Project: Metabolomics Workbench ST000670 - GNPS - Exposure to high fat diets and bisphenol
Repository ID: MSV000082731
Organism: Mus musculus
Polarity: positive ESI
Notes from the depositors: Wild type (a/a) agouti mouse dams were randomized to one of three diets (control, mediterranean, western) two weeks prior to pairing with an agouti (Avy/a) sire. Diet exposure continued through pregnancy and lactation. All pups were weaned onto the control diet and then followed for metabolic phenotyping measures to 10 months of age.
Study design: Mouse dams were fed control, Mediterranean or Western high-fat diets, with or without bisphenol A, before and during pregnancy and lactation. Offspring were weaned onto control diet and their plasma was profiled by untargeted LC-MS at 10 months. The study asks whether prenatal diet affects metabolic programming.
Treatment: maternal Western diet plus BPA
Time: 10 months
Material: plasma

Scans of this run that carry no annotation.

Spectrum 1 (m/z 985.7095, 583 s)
ProductMz|abundance
291.234|14
655.499|14
808.593|4
845.667|8
921.705|68
945.815|3
963.731|95
980.761|21
981.278|4
985.713|100

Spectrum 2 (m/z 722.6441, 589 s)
ProductMz|abundance
88.113|8
343.223|8
367.342|4
369.354|22
385.348|2
689.579|3
706.620|9
711.569|100
722.642|26

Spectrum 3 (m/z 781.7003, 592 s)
ProductMz|abundance
59.063|9
369.351|3
673.574|2
708.618|3
745.631|100
745.685|3
746.646|3
776.649|3
776.693|12
781.700|32

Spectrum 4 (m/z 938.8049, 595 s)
ProductMz|abundance
88.113|12
577.516|6
601.516|9
627.538|5
899.708|16
909.767|8
912.764|18
921.746|5
933.769|23
938.799|100

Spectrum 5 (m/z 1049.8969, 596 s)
ProductMz|abundance
184.073|5
337.275|5
361.275|3
621.488|3
623.503|32
647.504|47
671.503|7
951.747|9
968.769|100
1049.895|28

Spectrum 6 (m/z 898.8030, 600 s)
ProductMz|abundance
574.490|6
575.499|29
576.498|12
577.516|100
600.500|6
601.512|8
811.604|7
871.741|11
881.742|12
888.767|84

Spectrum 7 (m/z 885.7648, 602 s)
ProductMz|abundance
59.062|5
263.237|4
571.470|4
573.488|100
575.502|3
599.504|68
601.517|3
853.731|13
870.755|4
885.765|47

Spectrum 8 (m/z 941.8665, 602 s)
ProductMz|abundance
88.113|73
89.116|7
577.521|4
578.521|7
604.540|2
885.675|2
885.767|5
911.725|5
928.735|100
928.826|14

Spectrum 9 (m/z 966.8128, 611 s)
ProductMz|abundance
88.113|86
339.290|19
599.502|26
601.519|77
623.501|11
625.518|100
647.501|35
649.518|36
929.757|18
946.785|33

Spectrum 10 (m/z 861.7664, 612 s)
ProductMz|abundance
263.236|3
521.456|32
523.472|80
547.472|100
549.488|54
575.502|85
577.517|10
603.530|5
820.740|88
861.761|25

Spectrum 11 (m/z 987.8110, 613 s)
ProductMz|abundance
601.519|6
625.517|2
647.503|2
927.698|3
951.741|100
951.811|23
987.810|16

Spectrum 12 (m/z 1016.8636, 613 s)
ProductMz|abundance
88.114|15
601.509|5
625.519|2
927.691|8
928.705|4
951.742|73
951.827|8
987.707|4
987.813|39
1016.864|100

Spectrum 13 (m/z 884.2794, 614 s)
ProductMz|abundance
563.502|7
575.500|5
579.824|7
580.829|6
587.503|7
589.516|5
599.505|5
851.710|100
867.746|7
884.283|26

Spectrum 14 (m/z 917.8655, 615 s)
ProductMz|abundance
88.113|17
575.501|9
587.500|5
604.540|7
611.505|5
613.518|13
887.775|7
892.838|7
893.761|12
910.786|100

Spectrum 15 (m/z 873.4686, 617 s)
ProductMz|abundance
573.487|34
574.490|45
575.501|100
576.504|99
578.521|20
599.502|70
600.505|82
601.519|31
602.520|46
856.744|81

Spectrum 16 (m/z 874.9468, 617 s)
ProductMz|abundance
574.490|21
575.499|53
576.505|100
577.508|82
599.502|16
600.506|58
601.510|62
602.521|19
603.524|19
857.748|51

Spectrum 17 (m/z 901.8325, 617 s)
ProductMz|abundance
263.237|3
599.501|32
600.507|22
601.514|100
602.519|70
603.526|73
604.530|55
866.758|4
881.755|6
884.770|50

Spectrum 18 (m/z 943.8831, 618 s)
ProductMz|abundance
88.113|32
89.116|3
928.745|100

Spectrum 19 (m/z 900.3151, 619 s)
ProductMz|abundance
576.507|7
599.504|25
600.507|71
601.515|74
602.521|100
603.526|56
604.538|11
605.540|6
882.763|20
883.766|40

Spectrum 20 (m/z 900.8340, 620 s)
ProductMz|abundance
576.506|9
599.503|20
600.507|69
601.512|95
602.521|95
603.525|100
604.538|14
605.540|15
627.527|9
883.765|78

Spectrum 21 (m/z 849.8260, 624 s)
ProductMz|abundance
549.487|57
550.490|69
551.502|24
552.506|36
575.502|78
576.505|100
577.518|38
578.521|55
603.535|12
604.538|24

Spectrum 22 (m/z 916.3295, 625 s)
ProductMz|abundance
59.062|9
587.501|25
589.517|43
599.503|15
601.516|21
611.878|39
612.884|35
613.891|14
886.785|78
916.339|100

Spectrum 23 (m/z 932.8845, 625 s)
ProductMz|abundance
102.128|13
929.754|100

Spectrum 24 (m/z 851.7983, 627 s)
ProductMz|abundance
367.336|20
369.352|94
551.496|31
552.501|28
553.509|27
554.513|17
576.505|32
577.513|100
578.515|72
688.598|25

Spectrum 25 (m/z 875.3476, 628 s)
ProductMz|abundance
575.500|100
576.504|64
577.515|86
578.519|54
601.516|96
602.520|68
603.534|17
604.536|18
857.757|6
858.761|24

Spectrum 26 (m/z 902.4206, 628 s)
ProductMz|abundance
576.505|3
601.518|49
602.521|100
603.525|72
604.536|54
605.540|35
867.769|3
884.777|5
885.781|21
899.911|2

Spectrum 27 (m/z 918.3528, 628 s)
ProductMz|abundance
602.522|3
603.526|3
612.887|15
613.891|100
614.899|16
918.350|97

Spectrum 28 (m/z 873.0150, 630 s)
ProductMz|abundance
551.503|8
573.489|18
575.505|62
576.500|9
577.521|10
599.504|29
601.520|100
839.756|9
855.743|18
857.761|98

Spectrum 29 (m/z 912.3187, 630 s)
ProductMz|abundance
577.518|6
591.536|5
599.500|10
601.518|100
603.532|65
608.861|5
609.865|5
627.534|6
883.771|7
912.317|27

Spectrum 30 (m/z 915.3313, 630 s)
ProductMz|abundance
601.519|4
608.862|2
609.867|4
610.875|28
611.881|31
612.887|18
613.892|7
912.314|7
912.802|10
915.337|100

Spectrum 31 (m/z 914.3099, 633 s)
ProductMz|abundance
601.518|15
603.530|2
609.865|9
610.870|11
611.878|7
612.884|4
615.532|16
617.549|14
897.785|5
905.755|100

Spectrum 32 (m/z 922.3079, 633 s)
ProductMz|abundance
601.516|37
609.863|18
610.873|19
611.877|14
615.534|36
617.550|32
905.752|16
914.325|38
914.814|100
922.300|37

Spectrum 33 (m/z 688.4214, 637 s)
ProductMz|abundance
305.252|2
369.353|32
371.359|11
385.313|4
397.309|2
673.594|100

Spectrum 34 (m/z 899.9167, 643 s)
ProductMz|abundance
147.116|3
161.132|4
215.178|2
233.226|2
243.210|3
259.242|2
287.273|2
369.352|100
716.635|12

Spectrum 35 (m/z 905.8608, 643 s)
ProductMz|abundance
601.518|22
602.520|7
603.533|100
604.536|37
605.543|81
606.545|49
607.557|10
608.561|8
629.548|5
888.798|6

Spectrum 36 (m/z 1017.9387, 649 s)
ProductMz|abundance
369.352|49
603.533|7
605.551|19
627.534|4
631.565|8
653.551|17
655.564|25
937.823|18
954.846|100
1017.936|81

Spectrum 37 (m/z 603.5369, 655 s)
ProductMz|abundance
88.113|7
165.091|18
177.092|6
191.105|7
205.123|5
215.174|4
219.136|6
383.368|82
429.372|100
603.535|89

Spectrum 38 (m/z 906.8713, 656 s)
ProductMz|abundance
577.517|6
603.534|49
604.537|22
605.547|100
606.553|34
607.558|44
609.572|3
631.567|9
633.572|4
904.829|17

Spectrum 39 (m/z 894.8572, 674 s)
ProductMz|abundance
184.073|12
579.537|19
594.588|2
607.568|34
621.584|4
810.601|100
894.850|79

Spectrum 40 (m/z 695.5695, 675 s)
ProductMz|abundance
163.112|2
165.091|8
177.089|4
205.122|2
289.219|2
327.228|6
429.287|4
429.371|40
580.539|17
695.576|100

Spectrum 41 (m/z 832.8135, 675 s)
ProductMz|abundance
184.073|3
327.228|4
429.376|14
535.543|39
559.546|29
580.539|20
649.519|7
695.573|100
773.505|4
832.814|53

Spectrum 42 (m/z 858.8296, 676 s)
ProductMz|abundance
537.525|9
551.505|13
559.546|30
561.561|38
565.555|100
593.587|11
821.792|11
838.624|14
838.793|56
858.828|78

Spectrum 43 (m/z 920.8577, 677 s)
ProductMz|abundance
563.542|12
565.555|98
577.518|21
591.569|100
593.586|16
619.596|8
621.589|7
847.821|12
864.781|8
864.837|57

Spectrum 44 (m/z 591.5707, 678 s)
ProductMz|abundance
137.061|4
175.148|3
200.235|3
243.214|3
307.288|10
397.383|100
399.362|4
445.219|5
445.369|19
591.564|68

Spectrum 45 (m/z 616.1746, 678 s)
ProductMz|abundance
102.128|2
397.319|2
397.382|31
445.225|2
445.357|4
498.147|6
557.144|2
557.165|18
591.571|64
616.174|100

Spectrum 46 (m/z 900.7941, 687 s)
ProductMz|abundance
184.073|11
599.505|2
601.517|27
603.532|12
696.580|6
786.600|100
883.784|3
900.805|64

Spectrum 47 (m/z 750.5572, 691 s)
ProductMz|abundance
88.112|4
121.029|2
149.023|100
167.033|8
209.082|2
279.161|6
391.284|23
750.561|31

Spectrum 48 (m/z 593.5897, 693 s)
ProductMz|abundance
57.071|2
143.016|3
329.213|12
413.297|4
515.415|23
518.741|1
532.380|4
532.438|5
532.475|2
593.588|100

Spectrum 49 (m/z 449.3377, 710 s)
ProductMz|abundance
59.062|20
149.023|100
167.033|7
191.070|3
279.159|7
391.282|29
449.338|16

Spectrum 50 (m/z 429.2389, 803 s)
ProductMz|abundance
149.096|9
163.112|17
165.090|100
175.112|6
177.091|10
191.107|12
205.123|12
219.136|11
383.330|8
429.240|96

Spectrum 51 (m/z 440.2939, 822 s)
ProductMz|abundance
71.088|39
88.111|93
115.078|78
180.978|40
198.991|100
293.003|51
353.998|35
395.251|33
405.276|34
423.257|77

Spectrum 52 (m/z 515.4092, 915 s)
ProductMz|abundance
88.114|6
143.015|26
178.960|5
260.960|5
329.215|38
413.269|5
414.266|4
437.213|6
455.224|12
515.416|100

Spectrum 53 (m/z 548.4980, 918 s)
ProductMz|abundance
149.059|36
163.111|7
167.070|16
419.352|83
451.365|7
468.389|10
475.414|100
531.407|14
531.480|11
548.502|71

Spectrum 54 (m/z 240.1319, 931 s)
ProductMz|abundance
85.040|18
127.086|75
149.022|10
164.076|4
177.055|4
180.981|3
198.088|9
198.987|9
216.999|3
240.134|100

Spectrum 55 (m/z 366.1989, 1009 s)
ProductMz|abundance
88.112|33
201.047|3
219.058|13
220.973|3
241.121|3
279.094|100
282.180|2
325.143|4
349.300|4
366.198|18

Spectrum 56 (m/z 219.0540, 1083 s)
ProductMz|abundance
56.966|11
98.975|100
116.985|61
134.996|50
153.007|14
158.997|12
177.005|22
177.042|41
195.016|51
195.053|48
